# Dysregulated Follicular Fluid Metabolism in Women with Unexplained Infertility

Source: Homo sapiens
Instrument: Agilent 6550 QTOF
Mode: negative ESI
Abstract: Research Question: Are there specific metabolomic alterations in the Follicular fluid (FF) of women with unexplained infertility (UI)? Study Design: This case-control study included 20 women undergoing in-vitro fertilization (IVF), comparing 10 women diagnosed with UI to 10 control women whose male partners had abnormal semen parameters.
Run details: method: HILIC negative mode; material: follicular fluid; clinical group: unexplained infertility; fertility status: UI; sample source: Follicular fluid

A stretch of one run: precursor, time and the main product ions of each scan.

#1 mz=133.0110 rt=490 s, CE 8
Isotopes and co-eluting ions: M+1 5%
115.0025 438
116.0056 146
117.0053 136
133.0096 999

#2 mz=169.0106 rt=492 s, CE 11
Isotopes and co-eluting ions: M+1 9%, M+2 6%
101.0164 58
107.0326 64
108.0106 57
124.0120 116
124.8819 35
125.0209 999
126.0240 383
134.8387 49
134.8591 158
136.8598 55
169.0104 138

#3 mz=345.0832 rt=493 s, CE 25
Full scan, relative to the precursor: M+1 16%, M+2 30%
109.0550 144
115.0475 131
118.0285 294
119.0140 767
120.0417 113
122.0221 183
145.0485 121
147.0240 110
181.0464 197
196.9990 191
198.9919 108
237.0432 254
245.0929 188
248.9676 372
250.9936 129
253.0253 172
258.0368 108
283.9911 162
303.1091 250
304.9908 115
308.0143 136
345.0821 999

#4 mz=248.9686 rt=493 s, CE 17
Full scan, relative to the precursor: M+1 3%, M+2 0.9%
107.0469 25
110.0234 20
111.0090 30
111.8470 9
117.0577 13
117.1418 61
120.0348 33
154.8667 29
165.0074 12
166.0589 16
188.0710 16
189.9668 33
207.0055 46
222.9979 8
233.0062 41
248.9679 999

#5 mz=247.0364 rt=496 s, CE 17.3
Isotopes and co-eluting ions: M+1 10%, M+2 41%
101.0213 272
120.9628 432
143.0344 999
147.0385 143
149.0170 448
160.0177 339
161.0230 264
175.0074 232
175.0378 545
177.0344 392
192.9539 694
205.0058 350
205.0717 955
205.2501 155
206.0024 487
213.9556 530
218.9829 574

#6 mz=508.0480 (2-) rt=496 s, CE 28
134.0059 88
261.0291 59
348.5560 85
355.0724 62
357.9850 71
383.5670 76
392.5739 62
406.5651 61
407.0807 89
417.8102 56
420.0654 189
420.5698 295
619.0857 57
797.1561 76
811.1378 87
812.1377 61
839.1379 82
840.1373 999
841.0201 121
841.1374 582
842.1411 224
843.1553 66

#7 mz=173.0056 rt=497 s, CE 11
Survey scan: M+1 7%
101.0033 456
103.9846 135
109.0077 217
111.0396 225
114.0096 174
115.0213 150
116.9982 367
119.0121 999
127.0225 156
130.9612 110
131.0495 209
132.9949 282
136.9340 759
138.9255 179
139.9246 109
142.9845 375
143.0129 115
145.0240 148
149.0208 121
154.9422 507
156.0302 112
156.9406 363

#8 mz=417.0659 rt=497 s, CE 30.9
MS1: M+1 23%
107.0338 65
110.0576 71
119.9454 47
122.9866 57
146.0191 52
189.1044 35
192.0649 43
202.0535 36
205.0661 46
209.0439 78
241.0592 59
284.0250 37
290.9808 35
300.0812 51
302.0599 32
303.0787 31
329.0872 999
330.0280 66
330.0892 215
331.0844 65
354.9478 56
358.9613 33

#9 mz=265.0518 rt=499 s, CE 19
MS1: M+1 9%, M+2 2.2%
111.0060 999
112.0095 70
173.0056 21

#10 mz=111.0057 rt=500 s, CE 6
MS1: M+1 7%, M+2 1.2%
111.0029 999

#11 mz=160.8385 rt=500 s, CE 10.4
115.9869 481
118.0248 842
123.8986 267
143.8851 946
144.8889 308
145.8923 181
160.8364 999

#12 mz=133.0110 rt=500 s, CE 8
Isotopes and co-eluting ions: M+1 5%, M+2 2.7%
100.9045 184
101.9227 234
115.0002 999
117.9148 60
133.0097 161

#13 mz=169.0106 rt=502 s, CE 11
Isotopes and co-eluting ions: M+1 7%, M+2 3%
107.0495 45
108.0211 24
125.0019 175
125.0210 999
126.0257 194
132.8671 62
134.8631 171
136.8526 40
169.0104 228

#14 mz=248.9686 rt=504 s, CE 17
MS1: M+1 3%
108.0401 26
121.0434 18
135.0774 9
135.9930 23
142.9757 9
147.0255 30
175.0442 7
177.0260 25
190.0004 7
191.0187 12
196.9858 10
201.0016 19
232.0628 12
233.0610 15
248.9676 999

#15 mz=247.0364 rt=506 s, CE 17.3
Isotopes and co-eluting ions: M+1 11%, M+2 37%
108.9303 283
109.9914 564
116.9948 518
132.9923 680
151.0018 361
154.9838 542
175.0397 999
186.8715 274
221.0133 449
221.0412 895
232.0468 330

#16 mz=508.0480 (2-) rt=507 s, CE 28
108.0145 69
118.0285 91
135.0055 58
254.9759 75
333.6316 92
355.0661 87
392.0758 62
398.5695 73
407.0776 59
419.9893 62
420.0695 514
420.5652 107
421.0746 65
428.0616 102
477.1047 83
796.0802 62
796.1490 114
811.1395 57
812.1401 180
840.1359 999
841.1453 732
842.1450 285

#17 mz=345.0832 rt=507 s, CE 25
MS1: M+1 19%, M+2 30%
107.0353 183
118.0245 213
119.0140 885
120.0150 192
122.0303 299
127.0377 147
134.0218 215
145.0463 138
181.0508 169
188.0186 138
196.0623 158
211.0584 192
238.0041 113
238.0418 181
245.0926 432
248.9732 126
253.0334 378
254.0398 173
291.0878 247
297.0707 170
304.2253 236
345.0815 999

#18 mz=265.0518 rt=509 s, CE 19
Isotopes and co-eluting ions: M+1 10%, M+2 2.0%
110.9851 35
111.0056 999
112.0069 62
173.0060 29

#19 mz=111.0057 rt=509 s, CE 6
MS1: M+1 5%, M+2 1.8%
111.0236 999

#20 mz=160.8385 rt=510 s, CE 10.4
101.0155 67
118.0267 173
134.9875 91
160.8375 999

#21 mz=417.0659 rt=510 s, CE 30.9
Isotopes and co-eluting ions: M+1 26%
105.0345 32
106.0219 39
107.0353 242
108.0382 36
111.0787 46
119.0131 108
134.0232 30
158.0238 28
167.0613 43
193.0506 36
202.0502 45
209.0425 67
209.0658 44
210.0476 80
287.9988 31
300.0717 41
301.0811 29
302.0826 66
329.0220 29
329.0874 999
330.0907 249
331.0951 70

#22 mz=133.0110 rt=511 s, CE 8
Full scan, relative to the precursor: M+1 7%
100.9208 101
107.0030 198
107.0308 114
115.0002 999
116.0044 322

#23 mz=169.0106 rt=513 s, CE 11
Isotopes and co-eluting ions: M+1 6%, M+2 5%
104.9954 72
107.0468 33
123.0010 94
124.0106 104
125.0208 999
126.0228 107
134.8630 78
136.8598 53

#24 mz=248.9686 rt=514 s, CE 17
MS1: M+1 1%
111.0053 34
112.9804 18
113.0211 19
132.0438 12
132.9933 29
174.8479 9
179.8494 7
209.0443 7
218.9032 11
232.8438 8
248.9695 999

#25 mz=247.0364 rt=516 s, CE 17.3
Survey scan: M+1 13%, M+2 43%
110.9958 492
119.0137 835
123.9218 244
142.0488 404
169.0477 363
174.8508 948
178.0886 245
184.9847 351
206.0390 555
210.9513 359
221.0556 261
221.8398 999
228.9370 168
230.9767 531

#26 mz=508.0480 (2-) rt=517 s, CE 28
209.0461 81
274.8068 51
363.2349 45
378.0227 43
398.0675 49
406.5758 51
407.0700 87
420.0676 270
420.5693 118
421.0721 52
441.5771 77
460.0635 50
490.1088 57
790.5496 53
797.1508 55
811.1240 65
812.1421 136
840.0045 52
840.1366 999
841.1389 360
842.1462 194
843.1484 102

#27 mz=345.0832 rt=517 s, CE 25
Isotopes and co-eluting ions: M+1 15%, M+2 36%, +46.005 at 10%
107.0352 128
108.0420 111
115.0492 173
119.0113 278
120.0080 161
127.0273 82
131.0329 85
150.0147 145
174.0140 156
190.0863 80
198.9884 104
220.0749 116
222.9719 91
237.0340 151
238.0439 80
245.0915 123
248.9677 92
253.0300 400
254.0370 157
264.9843 80
303.1089 155
345.0809 999

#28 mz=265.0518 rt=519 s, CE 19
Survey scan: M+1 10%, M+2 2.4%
111.0057 999
112.0087 72

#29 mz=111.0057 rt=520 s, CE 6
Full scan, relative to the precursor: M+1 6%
111.0026 999

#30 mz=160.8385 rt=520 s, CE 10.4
101.0238 54
112.9841 114
115.0326 167
118.0265 310
119.0068 171
160.8376 999

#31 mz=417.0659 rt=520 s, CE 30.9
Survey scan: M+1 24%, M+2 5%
101.0024 48
106.0249 30
107.0349 144
117.0168 21
119.0128 53
128.0298 26
134.0192 26
181.0474 21
181.0848 29
193.0075 29
195.0776 28
198.9349 29
202.0456 27
204.1183 20
208.9529 21
209.0411 30
238.0424 36
296.9927 22
300.0852 98
329.0871 999
330.0398 35
330.0901 238

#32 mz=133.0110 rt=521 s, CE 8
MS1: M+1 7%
100.9225 313
106.9815 617
107.0324 794
114.9999 999
133.0134 776

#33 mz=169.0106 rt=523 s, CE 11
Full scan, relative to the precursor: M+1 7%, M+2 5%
109.0222 33
119.0077 113
122.9941 41
124.0166 81
125.0207 999
126.0234 125
126.9521 40
132.8648 42
134.8620 314
136.9290 115
142.0365 41
169.0090 243

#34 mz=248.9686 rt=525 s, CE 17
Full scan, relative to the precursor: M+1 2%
120.0417 17
121.0276 23
132.9935 22
136.8313 17
151.0000 27
160.8606 27
163.0224 14
177.8517 47
178.8424 13
206.0334 6
232.0364 37
232.0681 22
248.9663 999

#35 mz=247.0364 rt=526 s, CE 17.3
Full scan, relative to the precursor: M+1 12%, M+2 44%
103.0222 368
111.0053 276
116.9932 246
119.0113 999
132.0473 383
145.9935 328
159.0380 148
175.0396 715
178.9772 534
187.9565 863
192.9563 711
210.9708 334
224.1026 253

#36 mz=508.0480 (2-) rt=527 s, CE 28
183.3973 69
229.0385 82
338.0037 83
360.0563 62
397.5694 69
406.0772 121
419.5598 145
420.0683 180
420.5706 205
421.0744 81
459.0560 67
459.0863 61
484.0606 55
619.0689 55
654.6534 168
797.1581 56
839.1259 76
840.0095 64
840.1375 999
841.1393 743
842.1394 165
860.6843 54

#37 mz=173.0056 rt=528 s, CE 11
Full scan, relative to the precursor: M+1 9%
101.0031 327
102.9681 79
102.9825 132
103.0177 52
111.0420 53
115.0022 83
116.9978 87
119.0136 999
129.0002 82
130.0433 52
130.9624 54
132.9812 76
132.9973 173
133.0194 55
136.9159 174
136.9331 110
137.9332 46
143.0123 273
145.0305 82
154.9452 207
156.9382 236
157.0306 149

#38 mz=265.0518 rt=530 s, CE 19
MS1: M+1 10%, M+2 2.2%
111.0055 999
112.0090 112
121.0088 21

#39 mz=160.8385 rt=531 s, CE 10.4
118.0255 292
119.0308 57
134.0141 55
140.9298 46
160.8376 999

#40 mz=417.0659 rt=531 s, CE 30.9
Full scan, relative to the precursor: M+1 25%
101.0175 35
106.0242 67
107.0371 138
119.0150 96
120.0132 39
140.0762 43
151.0343 33
162.0591 51
185.0459 37
190.0138 41
194.0577 44
204.9849 38
234.9950 35
238.0470 43
300.0875 122
301.0898 53
301.9705 37
328.1496 32
329.0865 999
330.0896 233
331.0968 47
390.0735 47

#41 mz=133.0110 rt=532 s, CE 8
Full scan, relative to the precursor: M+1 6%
100.9223 461
100.9430 37
101.9214 364
107.0342 489
108.0392 126
115.0020 539
117.9224 608
133.0115 999

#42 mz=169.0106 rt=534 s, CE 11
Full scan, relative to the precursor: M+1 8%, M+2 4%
107.0120 37
108.0175 132
111.0059 149
115.0514 99
124.0116 157
125.0212 999
126.0164 101
128.0288 59
134.8463 116
134.8633 241
136.8614 172
141.0456 251
152.9926 84
169.0091 283

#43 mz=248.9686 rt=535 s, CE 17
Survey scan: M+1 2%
112.8543 42
113.0129 13
113.0507 31
119.0115 34
121.0237 42
127.9897 41
135.0612 22
175.9848 28
176.0546 68
177.0316 14
192.9297 40
217.9819 38
233.0557 8
248.9674 999

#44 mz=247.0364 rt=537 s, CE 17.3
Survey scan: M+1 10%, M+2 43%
100.0050 384
111.0022 117
111.9870 153
112.0033 405
114.9996 133
119.0125 300
123.0052 999
135.9801 344
151.9771 724
175.0396 458
176.8362 140
190.9845 477
193.0022 394
193.8492 103
205.0357 378
206.9817 210
229.0111 157
229.9654 241

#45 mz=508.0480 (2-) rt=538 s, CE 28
179.0448 43
284.0261 43
345.0478 63
356.0648 44
382.0413 65
389.5718 64
406.0573 61
406.0776 44
419.5574 53
420.0663 253
420.5379 44
420.5681 202
490.9871 46
768.1556 48
795.1374 43
811.1381 102
813.1373 46
839.1330 58
840.1381 999
841.1370 378
842.0361 48
842.1389 213

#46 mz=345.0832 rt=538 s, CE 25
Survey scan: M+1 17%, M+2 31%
101.0549 155
102.0115 236
113.0320 219
116.0431 151
119.0118 328
120.0150 267
125.0880 255
142.9924 194
145.0147 149
146.0185 323
170.0206 213
196.0178 164
209.0387 170
238.0310 343
245.0840 966
248.9676 796
253.0324 907
256.9531 174
282.9941 182
291.0654 148
291.0877 176
345.0807 999

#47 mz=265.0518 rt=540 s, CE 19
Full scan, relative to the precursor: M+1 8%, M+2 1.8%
111.0057 999
112.0073 73
113.0087 34

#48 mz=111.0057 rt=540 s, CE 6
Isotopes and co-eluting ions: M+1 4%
111.0040 999

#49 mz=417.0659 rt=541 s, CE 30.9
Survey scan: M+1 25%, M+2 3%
107.0334 282
113.0678 25
115.0484 27
118.9907 49
119.0141 84
120.0152 32
145.0110 55
173.0460 26
179.0821 31
195.0831 31
198.9489 25
209.0689 29
216.1768 27
238.0465 36
287.0620 24
288.0601 26
300.0549 27
300.0803 25
329.0871 999
330.0886 268
331.0933 79
359.1321 25

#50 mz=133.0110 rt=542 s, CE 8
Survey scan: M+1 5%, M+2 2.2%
100.9292 287
107.0358 48
115.0002 999
115.9991 88
133.0096 256

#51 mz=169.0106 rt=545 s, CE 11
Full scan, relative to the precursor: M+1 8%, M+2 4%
107.0066 53
124.0123 190
125.0205 999
126.0247 101
132.8609 84
134.8608 161
136.9330 43
154.9456 84
169.0112 162

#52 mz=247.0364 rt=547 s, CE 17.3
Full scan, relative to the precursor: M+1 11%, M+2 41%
110.1267 956
121.0135 999
140.9925 276
162.0109 547
174.0807 522
175.0028 689
175.0259 632
176.0407 221
178.8377 750
181.9357 506
186.0613 333
198.8953 472
204.9858 351
206.0447 274
230.9829 784
232.0999 92

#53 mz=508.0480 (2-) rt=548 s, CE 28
118.0266 59
134.0195 50
146.0246 49
371.5976 46
384.0432 47
419.9890 45
420.0197 60
420.0632 197
420.5695 108
421.0676 57
767.1494 55
768.1499 44
796.1285 65
811.1354 77
812.1410 96
839.1288 49
840.0612 76
840.1390 999
841.1416 485
842.1348 153
843.1071 43
843.1412 70

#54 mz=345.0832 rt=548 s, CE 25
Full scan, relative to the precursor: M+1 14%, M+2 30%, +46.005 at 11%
117.0206 144
118.9923 356
119.0122 999
120.0115 249
141.0297 169
167.0304 131
190.9801 141
203.0725 139
217.0126 202
222.0318 117
237.0318 262
245.0930 302
248.9645 272
253.0350 583
254.0176 143
256.0442 138
275.1013 151
303.1049 141
304.9742 273
308.9928 114
324.9796 117
345.0811 991

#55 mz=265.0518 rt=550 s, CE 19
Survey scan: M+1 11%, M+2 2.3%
111.0055 999
112.0098 86

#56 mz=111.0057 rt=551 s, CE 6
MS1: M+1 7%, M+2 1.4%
111.0016 999

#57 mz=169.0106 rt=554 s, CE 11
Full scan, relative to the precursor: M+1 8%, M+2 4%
111.9945 42
116.0134 25
124.0128 150
125.0211 999
126.0234 71
132.8529 55
134.8508 21
134.8635 153
136.8526 68
148.9891 52

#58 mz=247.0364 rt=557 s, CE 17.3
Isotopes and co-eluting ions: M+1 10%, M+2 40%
100.0392 936
120.0340 153
128.9898 154
132.9852 341
140.9813 556
155.9620 75
161.0103 205
170.9961 229
175.0359 495
176.8544 999
184.9820 355
192.9635 281
232.8113 200

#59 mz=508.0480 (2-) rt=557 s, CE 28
118.0264 60
134.0208 61
146.9797 66
225.0097 54
282.5495 66
297.1019 48
347.0597 49
384.0780 97
391.5723 62
392.0739 52
405.5665 69
420.0682 273
420.5756 148
428.0474 48
796.1010 51
796.1451 62
812.1404 117
840.0643 100
840.1375 999
841.0749 101
841.1374 543
842.1414 134

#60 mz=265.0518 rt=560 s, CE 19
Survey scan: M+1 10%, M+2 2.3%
101.0213 28
111.0055 999
112.0098 70

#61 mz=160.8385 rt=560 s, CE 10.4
107.0390 99
118.0368 52
119.0277 118
140.9925 24
145.8882 88
149.0085 57
160.8376 999

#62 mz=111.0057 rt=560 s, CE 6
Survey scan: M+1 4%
111.0057 999

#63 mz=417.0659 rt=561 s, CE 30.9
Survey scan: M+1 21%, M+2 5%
107.0335 153
109.0381 65
111.0757 54
119.0141 146
120.0149 73
125.0948 69
129.0635 65
130.0900 43
143.1257 40
162.8391 47
166.0630 50
187.0960 50
202.0346 54
203.0520 81
209.0137 41
209.0418 117
281.9934 39
300.0839 84
329.0863 999
330.0861 256
362.7904 45
371.0542 49
